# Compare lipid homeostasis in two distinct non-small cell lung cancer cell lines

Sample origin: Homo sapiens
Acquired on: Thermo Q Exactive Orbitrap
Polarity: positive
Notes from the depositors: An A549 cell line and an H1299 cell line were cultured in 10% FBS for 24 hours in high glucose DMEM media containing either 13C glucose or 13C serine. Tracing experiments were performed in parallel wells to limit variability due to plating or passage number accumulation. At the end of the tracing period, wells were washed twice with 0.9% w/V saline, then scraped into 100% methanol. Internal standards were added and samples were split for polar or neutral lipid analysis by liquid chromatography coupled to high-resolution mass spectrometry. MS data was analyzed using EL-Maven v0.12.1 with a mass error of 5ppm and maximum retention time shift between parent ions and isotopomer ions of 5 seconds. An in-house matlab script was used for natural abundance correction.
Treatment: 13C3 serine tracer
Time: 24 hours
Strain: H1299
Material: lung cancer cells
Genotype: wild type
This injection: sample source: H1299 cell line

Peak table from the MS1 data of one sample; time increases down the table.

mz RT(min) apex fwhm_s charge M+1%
898.8137 14.49 4.8e5 25 1 54
639.4959 14.49 2.5e5 6 - -
919.9461 14.49 2.2e5 27 - -
908.9087 14.50 1.1e6 26 - -
537.4877 14.50 1.1e6 7 1 37
910.9154 14.50 7.3e5 29 - -
915.9321 14.50 5.0e5 24 - -
890.7884 14.50 4.5e5 12 - -
689.5118 14.50 2.8e5 5 - -
577.4802 14.50 2.3e5 4 - -
688.5722 14.50 1.7e5 6 - -
762.6004 14.51 1.1e6 4 - -
783.6003 14.51 8.5e5 12 - -
777.6204 14.51 8.1e5 6 - -
834.6373 14.51 5.6e5 7 1 47
786.6370 14.51 5.3e5 13 1 54
987.9151 14.51 3.4e5 28 - -
756.5905 14.51 3.3e5 4 1 76
888.7828 14.51 3.1e5 11 - -
903.8314 14.51 2.3e5 23 - -
896.8073 14.52 5.9e5 25 1 68
892.7950 14.52 5.5e5 28 - -
914.9290 14.52 4.8e5 25 - -
922.7864 14.52 3.6e5 17 - -
852.6479 14.52 1.6e6 12 1 50
770.6802 14.52 4.5e5 16 1 56
917.9393 14.52 3.5e5 21 - -
824.5549 14.52 3.4e5 10 - -
956.8623 14.52 3.0e5 18 - -
667.5294 14.52 2.6e5 5 - -
826.6758 14.52 2.4e5 5 - -
912.8607 14.52 2.0e5 8 - -
763.2184 14.52 2.0e5 4 - -
998.7517 14.52 1.9e5 6 - -
666.6182 14.53 8.7e5 16 1 56
807.5951 14.53 4.3e5 5 - -
916.9360 14.53 3.4e5 19 - -
900.8208 14.53 3.2e5 17 1 66
940.6794 14.54 9.0e5 7 1 58
740.6765 14.54 8.5e5 11 - -
768.5900 14.54 5.9e5 18 1 54
895.8042 14.54 4.4e5 27 - -
773.6907 14.54 2.2e5 15 - -
907.9054 14.55 1.6e6 26 - -
912.6455 14.55 9.4e5 7 1 69
774.6007 14.55 4.5e5 7 - -
887.7797 14.55 2.6e5 30 - -
765.6171 14.55 1.7e5 5 - -
913.9255 14.56 6.2e5 25 - -
706.5757 14.56 5.8e5 4 1 37
844.6210 14.56 4.7e5 6 1 56
992.7615 14.56 2.6e5 5 - -
1177.8307 14.57 1.1e6 7 1 80
782.6499 14.57 7.0e5 6 1 50
733.5832 14.57 5.8e5 6 - -
588.5520 14.57 5.0e5 7 - -
741.6801 14.57 3.7e5 12 - -
581.4163 14.57 3.1e5 6 - -
774.6947 14.57 2.8e5 13 - -
657.5824 14.57 1.9e5 5 - -
972.7714 14.58 9.1e5 11 1 81
1199.8126 14.58 6.3e5 6 1 78
589.4183 14.58 6.0e5 6 2 78
580.4129 14.58 3.8e5 8 2 78
986.9116 14.58 3.7e5 33 - -
763.5938 14.58 3.2e5 5 - -
775.6056 14.58 3.0e5 17 - -
923.7893 14.58 2.5e5 25 - -
811.6411 14.58 2.2e5 5 - -
753.5606 14.59 1.1e6 7 - -
884.7676 14.59 8.1e5 36 - -
836.6548 14.59 7.8e5 14 1 62
975.7533 14.59 7.5e5 8 1 86
602.4891 14.59 3.3e5 78 - -
589.5553 14.59 3.3e5 7 1 44
665.5115 14.59 2.9e5 6 - -
587.5485 14.60 1.6e6 7 - -
894.8006 14.60 5.7e5 31 - -
643.5298 14.60 5.2e5 6 1 37
956.7399 14.60 3.5e5 9 1 85
805.6410 14.60 3.2e5 8 - -
930.8308 14.60 2.9e5 52 - -
625.5187 14.60 2.2e5 6 - -
960.7348 14.61 1.3e6 5 1 70
770.6512 14.61 5.4e5 9 1 59
592.5664 14.61 2.9e5 7 1 47
942.7236 14.61 2.5e5 6 1 57
644.5975 14.61 1.7e5 4 - -
664.6236 14.62 6.9e5 6 1 52
982.7168 14.62 3.7e5 5 1 79
807.6650 14.62 2.8e5 5 - -
586.5453 14.63 1.3e6 5 - -
624.5008 14.63 2.5e5 5 - -
804.6383 14.64 1.4e6 9 - -
1118.7931 14.64 1.4e6 5 1 69
567.5282 14.64 6.9e5 5 - -
602.5656 14.64 6.6e5 5 - -
632.6343 14.64 5.6e5 5 1 55
650.6448 14.64 4.4e5 5 1 57
572.4494 14.64 2.1e5 6 - -
